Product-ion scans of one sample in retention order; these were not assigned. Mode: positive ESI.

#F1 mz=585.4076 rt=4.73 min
172.0762(2);184.0762(2);214.1213(3);287.1734(2);288.1968(54);289.1940(10);290.1846(5);296.2003(13);298.2160(100);299.2179(16);300.2006(4);314.1896(3);331.1393(2);379.1562(3);477.5141(2);544.1508(2)

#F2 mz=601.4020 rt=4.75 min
71.0880(3);159.0716(3);160.0773(2);172.0762(3);183.0658(2);202.0636(3);288.1950(69);289.1997(9);290.2026(4);296.2026(3);299.2160(3);300.1760(3);302.2114(3);307.1848(3);310.1839(3);312.2044(6);313.8678(3);314.2118(100);315.2180(15);316.1976(3);359.3565(3);457.5586(4)

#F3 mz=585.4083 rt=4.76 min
159.0697(5);172.0679(3);173.0811(3);174.0468(3);183.0572(3);185.0114(3);195.0893(3);229.1405(3);239.0680(4);270.1766(6);284.1989(3);288.1923(24);289.1982(10);296.2020(37);297.2050(5);298.2148(100);299.2203(14);314.2097(9);379.1727(3);391.1690(3);483.2980(3);533.3100(3)

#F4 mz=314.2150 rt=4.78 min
146.0595(8);158.0623(12);159.0677(45);160.0749(11);162.0536(16);172.0752(30);173.0805(7);174.0561(7);175.0618(24);176.0674(11);184.0753(23);185.0825(9);188.0704(8);198.0939(11);199.0962(6);202.0849(6);212.1047(9);216.1052(7);230.1169(6);296.2006(10);312.2087(9);314.2112(100)

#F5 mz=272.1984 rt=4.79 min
130.0694(5);145.0528(4);159.0676(32);160.0696(8);168.0867(4);172.0742(29);173.0732(6);174.0591(5);175.0649(18);177.0707(5);184.0765(31);185.0806(10);186.0560(15);187.1159(4);188.0684(6);189.0627(5);199.0627(4);219.1032(4);230.1167(5);256.1368(5);270.1862(36);272.2010(100)

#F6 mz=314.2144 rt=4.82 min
146.0583(10);158.0591(9);159.0675(36);160.0739(8);162.0536(10);172.0747(25);173.0790(5);174.0521(8);175.0627(23);176.0718(11);183.0652(8);184.0751(23);185.0805(10);188.0687(9);189.0757(6);196.0758(8);198.0907(7);199.0975(4);200.0991(6);296.1989(8);312.2100(7);314.2122(100)

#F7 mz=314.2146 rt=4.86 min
146.0594(4);158.0591(13);159.0672(31);160.0734(8);162.0538(11);172.0756(30);173.0822(3);174.0506(4);175.0613(29);176.0669(6);183.0671(5);184.0742(23);185.0806(10);186.0814(4);188.0699(16);198.0890(8);202.0868(4);210.0856(5);212.1043(5);216.1028(4);296.1964(6);314.2115(100)

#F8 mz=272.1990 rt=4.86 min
134.0758(6);145.0524(8);146.0574(10);157.0754(7);159.0680(35);170.0838(7);171.0494(6);172.0718(8);173.0732(5);175.0609(34);184.0724(19);185.0859(14);186.0616(13);188.0745(18);189.0881(5);198.1012(6);200.0708(7);214.0892(6);228.0997(7);254.2423(7);270.1897(28);272.1971(100)

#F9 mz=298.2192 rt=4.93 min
147.0741(1);158.0589(4);159.0672(26);160.0660(3);172.0784(25);173.0873(6);175.0599(4);183.0663(2);184.0742(15);185.0836(17);186.0876(3);188.0743(1);197.0804(3);198.0922(6);199.1108(1);202.0870(1);210.0896(2);212.1029(1);226.1217(2);230.1169(2);296.1971(4);298.2166(100)

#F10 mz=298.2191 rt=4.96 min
103.0565(1);158.0580(4);159.0676(22);160.0737(2);168.0803(5);172.0743(22);173.0827(2);174.0863(1);175.0660(1);183.0658(2);184.0743(28);185.0834(18);186.0866(8);188.0637(2);196.0768(4);198.0916(6);199.0953(1);212.1024(1);214.1216(1);224.1129(1);296.2015(6);298.2178(100)

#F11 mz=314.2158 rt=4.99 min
130.0659(4);146.0590(14);158.0590(12);159.0674(42);160.0721(13);162.0547(9);172.0764(29);173.0800(3);174.0549(8);175.0634(22);176.0705(7);183.0679(6);184.0756(14);186.0832(6);188.0705(18);189.0746(4);198.0924(7);212.1064(6);216.1023(5);296.2007(11);312.2292(9);314.2123(100)

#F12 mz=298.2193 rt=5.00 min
130.0680(1);146.0598(2);159.0661(33);160.0723(3);168.0809(3);169.0795(1);172.0748(19);173.0823(4);174.0817(1);175.0574(1);183.0703(1);184.0749(37);185.0816(33);186.0911(7);196.0747(1);198.0920(4);199.0899(3);200.0753(1);210.0894(1);211.1009(1);296.2007(5);298.2178(100)

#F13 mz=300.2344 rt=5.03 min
130.0668(1);146.0589(2);159.0682(45);160.0716(5);168.0810(6);172.0760(32);173.0816(7);175.0613(2);184.0760(38);185.0824(19);186.0904(10);187.0957(2);198.0895(4);298.2169(57);300.2321(100)

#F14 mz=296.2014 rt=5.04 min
103.0500(2);159.0666(54);160.0778(3);168.0795(10);172.0741(28);173.0845(3);183.0719(7);184.0742(100);185.0825(59);186.0883(19);196.0719(3);198.0899(15);204.0210(2);210.0901(11);211.0928(4);212.1017(7);214.1155(3);296.1994(26)

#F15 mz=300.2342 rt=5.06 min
130.0622(1);159.0678(25);160.0724(3);162.0509(2);168.0811(2);172.0758(17);173.0836(4);175.0607(2);184.0755(23);185.0829(11);186.0891(5);187.0984(2);198.0915(2);298.2172(57);300.2332(100)

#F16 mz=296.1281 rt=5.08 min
144.0794(3);145.0527(3);158.0598(3);159.0663(42);160.0751(5);168.0805(13);169.0880(3);170.0674(5);172.0765(50);173.0730(4);183.0662(3);184.0775(100);184.9812(4);185.0833(60);186.0886(15);198.0933(20);199.0626(2);210.0955(8);212.1211(3);214.1124(3);264.9640(3);276.1503(3)

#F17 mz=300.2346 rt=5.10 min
158.0639(1);159.0676(17);160.0713(3);168.0817(2);170.0594(2);172.0764(16);173.0790(3);175.0625(1);176.0709(1);184.0762(21);185.0816(14);186.0862(5);188.0714(1);189.0743(1);198.0909(2);199.1006(2);212.1071(1);298.2190(46);300.2339(100)

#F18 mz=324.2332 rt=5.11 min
116.9964(7);120.0426(8);144.0414(9);146.0295(15);157.0839(7);159.0697(24);160.0687(13);172.0747(40);173.0843(19);181.0454(8);183.0674(9);184.0706(26);185.0871(19);190.0334(36);198.0946(16);199.1055(16);210.0951(7);225.1164(9);226.1161(8);229.2185(8);256.1677(7);324.2332(100)

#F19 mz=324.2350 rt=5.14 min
98.9824(4);120.0385(4);158.0518(4);159.0692(15);160.0675(15);168.0775(9);172.0745(49);173.0862(7);175.0577(4);183.0726(7);184.0759(19);185.0812(13);187.1038(5);190.0343(4);197.0841(6);198.0942(17);199.1051(6);210.0880(4);211.1012(4);233.0070(4);248.0207(4);324.2328(100)

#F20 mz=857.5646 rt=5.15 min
129.0536(4);169.0466(4);187.0548(2);211.1326(13);212.1397(3);239.0883(3);286.2399(2);335.2356(3);343.2185(2);352.2158(2);353.2331(5);357.1884(13);381.2551(12);382.2700(11);509.7285(3);526.2074(2);527.3219(100);528.3261(36);529.3215(5);543.2983(2);545.3275(2);841.2540(4)

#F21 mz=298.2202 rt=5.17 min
130.0634(1);158.0575(1);159.0676(27);160.0730(2);168.0813(4);172.0758(21);173.0831(4);184.0758(44);185.0827(31);186.0893(9);187.0903(2);198.0906(4);212.1060(1);298.2178(100)

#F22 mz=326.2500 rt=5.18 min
156.0786(3);159.0676(20);160.0773(13);161.0790(2);162.0534(2);171.0663(2);172.0751(33);173.0800(11);183.0654(3);184.0750(16);185.0821(12);186.0951(7);188.0758(3);190.0280(2);198.0899(22);199.0997(4);200.0981(4);202.0865(2);214.1309(3);226.1183(4);324.2336(48);326.2473(100)

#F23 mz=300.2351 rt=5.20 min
159.0678(20);160.0709(3);168.0823(2);172.0753(14);173.0812(3);184.0761(18);185.0823(9);186.0893(4);198.0920(1);298.2178(35);300.2328(100)

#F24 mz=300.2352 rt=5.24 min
132.0686(1);146.0556(1);158.0605(2);159.0678(16);160.0728(2);168.0809(1);172.0754(15);173.0807(2);174.0824(1);175.0600(1);184.0760(8);185.0832(5);186.0876(1);187.0941(1);199.0932(1);214.1198(1);298.2141(16);298.3417(1);300.2326(100)

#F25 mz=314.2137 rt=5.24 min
146.0582(11);159.0662(37);160.0742(4);162.0541(11);172.0767(17);174.0575(6);175.0623(23);183.0629(6);184.0739(18);186.0827(8);188.0703(19);189.0775(5);198.0927(24);200.0745(6);214.1221(5);226.1244(4);230.1163(5);240.1393(4);245.1046(9);296.2014(5);312.2053(6);314.2116(100)

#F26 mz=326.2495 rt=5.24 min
146.0562(2);158.0597(6);159.0687(14);160.0744(6);172.0753(44);173.0825(9);183.0686(6);184.0767(23);185.0789(7);186.0872(7);187.0982(2);188.0736(3);190.0332(4);197.0800(3);198.0900(22);199.0953(8);200.1051(6);212.1081(3);214.1216(2);226.1187(3);324.2319(51);326.2484(100)

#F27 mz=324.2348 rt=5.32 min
159.0675(26);160.0767(15);168.0813(6);172.0748(71);173.0793(10);180.0456(5);182.1098(5);183.0669(9);184.0726(34);185.0840(15);186.0930(10);190.0354(3);197.0798(4);198.0911(54);199.0907(9);200.1002(3);210.0955(8);211.0972(3);224.1126(4);225.1191(3);226.1209(4);324.2312(100)

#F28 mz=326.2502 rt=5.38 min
159.0678(19);160.0737(5);161.0788(1);168.0798(1);170.0636(1);172.0750(46);173.0833(7);174.0772(1);183.0703(2);184.0762(15);185.0830(7);186.0887(7);198.0925(20);199.0958(5);200.1066(1);210.0912(1);212.1021(2);224.1028(2);225.1115(1);240.1402(1);324.2323(48);326.2479(100)

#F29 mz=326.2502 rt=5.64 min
69.0712(10);102.0881(9);137.0070(8);146.0285(31);159.0721(34);160.0761(17);167.0439(6);172.0800(8);173.0812(15);176.0624(9);184.0758(44);185.0809(9);186.0925(6);190.0300(15);199.0576(10);207.0549(8);210.1111(6);213.1153(9);245.1377(8);256.1363(7);324.2260(13);326.2501(100)

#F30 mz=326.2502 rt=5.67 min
93.0495(5);159.0653(35);160.9736(7);161.0788(4);168.0809(11);172.0732(20);173.0726(6);184.0722(14);185.0838(24);191.0418(4);198.0892(10);199.0760(4);206.0378(5);209.0866(4);215.1390(4);222.0086(7);228.1380(5);231.0935(4);237.1009(7);245.0975(7);252.2337(4);326.2472(100)

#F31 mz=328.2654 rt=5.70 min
94.0607(5);100.0186(4);127.0626(5);146.0213(4);158.0596(4);159.0718(9);160.0693(4);170.9994(5);172.0738(13);175.0613(5);184.0758(24);185.0793(17);186.0828(6);192.0375(5);196.0789(5);201.0095(5);214.0841(4);228.0997(4);258.1805(5);314.2181(5);326.2481(74);328.2633(100)

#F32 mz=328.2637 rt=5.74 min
85.0109(5);146.0292(7);159.0654(9);160.0694(7);168.0855(5);172.0750(23);175.0861(5);184.0750(23);185.0117(5);185.0835(20);186.0845(8);189.0739(8);190.0304(5);199.0985(6);200.0710(4);224.0174(6);242.1531(6);311.3551(6);314.1733(5);326.2491(69);326.3783(6);328.2632(100)

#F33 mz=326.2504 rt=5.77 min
146.0541(6);159.0689(50);160.0734(6);168.0733(7);172.0764(18);173.0864(9);184.0748(16);185.0797(32);186.0942(17);190.0294(10);198.0959(8);220.0664(5);242.1572(4);291.1496(5);326.2479(100)

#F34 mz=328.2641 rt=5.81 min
159.0687(25);168.0784(6);172.0801(17);173.0815(5);175.0528(5);178.0304(4);184.0731(25);185.0788(14);187.0985(6);190.0356(3);192.0216(3);198.0889(7);202.1684(3);212.1120(5);217.0700(3);227.0906(4);228.1441(3);237.0329(6);255.1483(5);273.1399(4);326.2479(73);328.2633(100)

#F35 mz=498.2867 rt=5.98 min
135.1186(6);155.0689(11);174.0554(6);181.1268(19);182.1335(10);191.0557(40);192.0606(7);233.1040(5);276.1599(100);277.1541(6);278.1720(6);312.1992(6);345.1693(6)

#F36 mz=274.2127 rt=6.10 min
134.0981(6);146.0600(7);147.0631(4);159.0673(11);160.0694(7);162.0513(6);171.0579(5);172.0765(7);175.0639(34);175.1711(5);191.0862(7);197.0621(5);200.0987(5);206.2121(4);217.1448(5);229.1215(5);258.1819(25);259.1960(6);260.1920(5);268.1691(6);272.2043(20);274.2164(100)

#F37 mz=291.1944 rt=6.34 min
130.0695(8);146.0603(6);147.0711(8);155.0693(8);156.0710(8);159.0553(7);162.0616(15);172.0685(8);175.0651(28);176.0677(13);177.0708(17);183.0632(8);184.0769(9);187.0899(9);188.0725(17);210.0840(6);242.1338(9);273.2086(13);274.2157(6);286.1863(5);288.1989(55);289.2032(100)

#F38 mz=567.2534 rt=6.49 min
113.0996(11);121.0924(9);123.1208(6);127.1492(7);149.1345(7);191.1813(6);198.0929(6);247.2387(7);265.2606(8);282.1464(8);283.0679(6);294.0620(100);295.0627(39);296.0611(7);333.2433(9);353.0542(7);484.2251(12);494.2490(13);526.4128(6);548.3092(6);548.4286(7);567.2554(25)

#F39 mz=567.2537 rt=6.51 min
147.1174(6);167.1377(7);205.1976(5);215.1304(5);265.2548(13);274.1838(6);282.1782(6);283.2606(9);285.3026(9);286.1719(7);294.0623(100);295.0665(28);310.2767(6);311.2993(5);312.1884(6);367.0291(6);382.0587(6);399.0449(5);431.2794(5);526.3538(6);549.2045(10)

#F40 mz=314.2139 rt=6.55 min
99.0773(5);132.0391(6);156.0784(6);158.0595(7);160.0773(15);175.0633(25);176.0651(9);186.0607(6);188.0716(12);189.0736(5);197.0797(7);198.0921(6);199.0982(7);202.0863(5);203.0842(7);224.0934(9);238.0835(7);242.1131(7);270.2185(6);312.1988(9);312.3677(14);314.2167(100)

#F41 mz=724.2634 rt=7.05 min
333.0310(4);359.0506(5);361.0556(3);399.0780(7);415.1220(4);417.1098(4);494.1471(2);579.5302(2);611.1589(2);627.1723(5);629.1750(3);667.2031(14);668.2200(4);669.1935(6);683.2368(86);684.2402(31);685.2345(33);685.4374(100);686.2372(5);686.4417(39);687.4567(2);693.3146(2)

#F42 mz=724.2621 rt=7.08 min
241.1955(2);333.0384(4);359.0524(3);415.1111(3);416.1067(2);417.1079(2);435.1260(2);551.3169(2);579.5517(2);667.2029(8);668.2116(3);669.2209(2);683.2386(57);684.2430(18);685.2323(24);685.4410(100);686.2388(6);686.4419(34);687.4608(2);722.3663(2)

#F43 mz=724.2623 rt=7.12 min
399.0741(2);667.2042(2);669.2126(2);683.2386(24);684.2384(10);685.2322(15);685.4414(100);686.4417(31);687.4388(3)

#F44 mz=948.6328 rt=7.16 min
284.1624(2);286.1814(100);287.1846(17);288.1957(77);289.2017(9)

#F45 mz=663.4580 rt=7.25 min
251.0449(6);307.1222(2);308.1255(3);327.0775(15);328.0894(3);383.1415(50);439.2058(78);440.2130(14);441.2136(3);495.2668(100);496.2693(34);497.2719(5);551.3313(86);552.3349(31);553.3252(6);607.3928(30);608.3895(6);609.3870(2);656.8494(2)

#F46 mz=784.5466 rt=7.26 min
122.0975(100);123.1020(12);124.0878(10);184.0685(3);293.9595(5);304.3108(3);495.2590(5);496.2923(6);497.2583(4);552.3172(4);607.3954(11);608.4034(3);663.4329(3);781.5584(2)

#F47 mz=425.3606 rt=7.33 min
138.0833(7);352.6697(9);363.2578(6);365.2528(6);377.2303(8);391.2573(5);393.3024(5);407.2881(9);408.3029(5);422.3764(6);423.3250(100)

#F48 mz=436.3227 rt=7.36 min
183.1527(5);304.2325(5);324.1947(4);364.2194(5);365.2419(6);380.2608(8);420.2867(7);421.3174(7);436.3199(100)

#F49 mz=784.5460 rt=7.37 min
122.0960(100);123.0952(46);124.0892(15);261.1703(8);274.1629(9);385.2176(7);439.1918(5);495.2507(16);496.2683(7);607.3986(9);663.4525(9)

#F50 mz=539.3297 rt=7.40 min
185.0894(4);232.2093(4);251.1610(3);258.1497(3);270.1976(2);286.1812(3);309.1094(4);371.1358(3);397.3071(3);441.2139(25);442.2234(12);443.2203(3);483.2560(2);497.2775(100);497.7393(2);498.2782(26);499.2941(5);508.9506(2);515.2973(5);536.4156(3);537.3906(12);539.3241(7)

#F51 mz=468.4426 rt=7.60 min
83.0824(8);85.0694(9);102.0943(5);109.1017(7);123.1202(8);158.9660(6);184.1755(7);248.0599(6);286.1848(8);310.3203(7);311.2922(72);312.2897(8);313.2944(7);328.3182(56);368.3515(100);369.3537(12);370.3619(8);379.3707(6);465.3732(21);466.2153(5);466.3747(8)

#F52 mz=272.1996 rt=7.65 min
133.0517(12);147.0705(6);158.0594(9);159.0670(12);159.1535(4);168.0838(14);172.0753(18);173.0809(8);175.0599(8);184.0755(36);185.0794(17);186.0544(21);188.0712(12);199.0620(9);200.0705(8);226.0823(9);242.1129(6);270.1851(72);272.1976(100)

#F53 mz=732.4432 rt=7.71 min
159.0653(3);172.0763(3);184.0724(4);191.1392(5);198.0853(2);240.1387(4);241.1461(4);258.1480(14);288.1901(3);370.1208(4);426.1756(6);452.1999(4);459.2617(4);470.2030(6);508.2633(7);526.2714(52);527.2737(17);528.2728(2);620.3146(3);676.3832(10);677.3820(5);732.4371(100)

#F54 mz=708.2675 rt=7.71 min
299.0262(12);301.0184(5);317.0356(5);333.0564(7);335.0328(4);383.0758(9);417.1235(5);433.1263(8);595.1432(4);611.1722(5);651.2009(18);652.2205(7);653.1945(7);667.2343(100);667.7374(4);668.2386(41);668.7422(4);669.2325(42);670.2312(13);671.2186(4);685.2443(6);687.2485(4)

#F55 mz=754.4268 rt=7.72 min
196.0342(13);260.1638(15);270.2022(10);287.1891(9);303.1651(11);314.1050(10);342.2383(10);358.2578(10);406.1187(19);448.1619(24);449.1523(14);596.2560(33);597.2529(11);617.5081(24);618.5097(19);638.3030(24);639.3078(20);666.3288(15);669.2339(15);670.2477(15);684.4938(10);754.4183(100)

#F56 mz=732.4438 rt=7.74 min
159.0641(8);172.0763(6);174.0552(7);184.0698(4);191.1424(4);198.0922(5);242.1503(5);258.1483(24);286.1790(6);338.1164(8);370.1143(5);412.0652(5);426.1841(13);452.1924(6);470.2063(10);508.2612(10);510.2744(5);526.2696(77);527.2694(15);676.3744(12);677.3679(8);732.4397(100)

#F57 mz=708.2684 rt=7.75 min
186.9934(8);191.1389(13);253.1053(8);299.0208(11);319.0384(11);333.0460(28);343.0406(8);361.0623(13);383.0762(9);415.0931(11);423.0186(8);433.1165(11);461.0680(10);504.6601(10);595.1353(15);651.1964(20);652.2131(8);667.2341(100);668.2366(32);669.2336(39);670.2466(11);685.2266(16)

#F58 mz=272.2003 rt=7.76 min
130.0690(13);147.0707(14);159.0672(55);160.0727(13);168.0863(15);170.0505(21);172.0763(49);173.0811(33);175.0630(10);183.0625(10);184.0756(67);185.0828(89);186.0558(42);187.0719(14);188.0583(14);199.0661(19);201.0727(19);214.0917(14);226.1209(20);256.1464(15);270.1820(100)

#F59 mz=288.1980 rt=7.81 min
118.0591(4);142.0880(4);143.0698(4);146.0536(21);147.0653(18);159.0665(7);160.0715(4);172.0723(7);174.0491(13);175.0598(63);176.0691(7);184.0695(6);186.0546(77);187.0579(15);188.0686(29);189.0759(12);198.0905(8);200.0643(6);201.0750(8);202.0788(6);214.0823(5);286.1772(100)

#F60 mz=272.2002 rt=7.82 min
159.0643(22);160.0741(11);168.0849(6);172.0765(24);173.0881(5);175.0608(19);184.0770(18);185.0843(4);186.0520(8);188.0686(6);198.0816(6);199.0680(9);270.1832(42);272.1966(100)

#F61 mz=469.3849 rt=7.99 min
71.0884(9);96.0934(6);102.0951(6);128.1072(5);197.9856(6);286.1497(4);287.1809(7);288.1744(7);291.2012(8);311.2953(70);312.3041(10);313.3102(4);328.3223(19);368.3579(100);369.3556(21);370.3646(13);467.3860(7)

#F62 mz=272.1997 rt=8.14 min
159.0662(24);168.0867(5);172.0764(26);174.0809(6);184.0747(27);185.0756(20);186.0919(9);188.0850(7);199.0987(7);201.0823(8);228.1099(6);270.1908(20);272.1983(100)

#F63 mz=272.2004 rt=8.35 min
116.0464(7);130.0689(7);145.0599(7);158.0674(11);159.0646(17);160.0771(6);168.0779(6);172.0734(10);174.0634(6);175.0652(34);184.0750(19);185.0792(22);186.0855(9);200.0615(6);204.0936(12);213.0778(8);218.1034(8);219.9807(7);243.0858(7);253.1557(6);270.1778(52);272.2024(100)

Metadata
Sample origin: Pseudomonas aeruginosa
Mass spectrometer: microTOF LC
Study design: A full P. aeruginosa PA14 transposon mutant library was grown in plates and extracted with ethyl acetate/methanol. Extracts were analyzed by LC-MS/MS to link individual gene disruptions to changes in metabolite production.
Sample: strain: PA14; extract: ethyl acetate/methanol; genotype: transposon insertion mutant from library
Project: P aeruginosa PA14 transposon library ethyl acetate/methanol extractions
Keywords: proteomics
